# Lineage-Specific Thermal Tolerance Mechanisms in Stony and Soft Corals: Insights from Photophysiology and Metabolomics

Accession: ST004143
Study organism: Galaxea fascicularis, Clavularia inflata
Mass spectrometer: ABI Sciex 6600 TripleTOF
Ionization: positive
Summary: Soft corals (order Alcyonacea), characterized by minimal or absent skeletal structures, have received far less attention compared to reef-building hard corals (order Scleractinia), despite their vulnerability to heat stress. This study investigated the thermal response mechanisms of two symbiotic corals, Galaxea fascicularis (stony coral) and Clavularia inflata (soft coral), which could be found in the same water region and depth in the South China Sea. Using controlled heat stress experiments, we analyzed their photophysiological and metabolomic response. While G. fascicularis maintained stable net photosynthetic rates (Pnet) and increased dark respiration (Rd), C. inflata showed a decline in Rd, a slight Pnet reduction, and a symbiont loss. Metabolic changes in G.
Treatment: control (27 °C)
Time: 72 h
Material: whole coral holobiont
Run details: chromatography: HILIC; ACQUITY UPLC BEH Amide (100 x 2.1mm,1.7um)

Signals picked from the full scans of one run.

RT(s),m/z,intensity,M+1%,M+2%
373,344.984,2.6e6,-,-
373,354.895,1.5e6,-,-
373,493.013,1.1e6,-,-
374,147.115,4.9e6,-,-
374,146.128,3.1e6,-,-
374,107.073,1.4e6,-,-
374,247.004,3.6e6,-,-
375,329.007,3.9e6,-,-
375,369.127,1.3e6,-,-
376,176.128,1.3e7,10,-
376,193.053,9.1e6,-,-
376,274.126,5.2e6,-,-
376,215.052,3.3e6,-,-
376,352.968,1.3e6,-,-
376,245.150,1.1e6,-,-
376,104.107,1.2e7,-,-
377,99.044,8.6e6,-,-
377,71.013,1.6e6,-,-
377,89.023,1.4e6,-,-
377,158.081,1.1e6,-,-
378,232.168,9.1e6,-,-
378,180.073,5.9e6,-,-
378,80.050,2.2e6,-,-
378,118.058,1.4e7,12,-
378,114.091,5.6e6,-,-
378,198.149,1.3e6,-,-
379,238.128,1.1e7,10,-
379,220.118,7.1e6,14,-
379,111.067,3.7e6,-,-
379,112.062,3.2e6,-,-
380,162.112,1.5e7,-,-
380,188.128,9.2e6,-,-
380,83.060,8.2e6,-,-
380,234.097,3.9e6,-,-
380,196.097,1.3e6,-,-
380,200.128,1.2e6,-,-
380,217.154,1.7e6,-,-
381,101.060,7.2e6,7,-
381,204.134,5.5e6,-,-
381,84.044,3.7e6,-,-
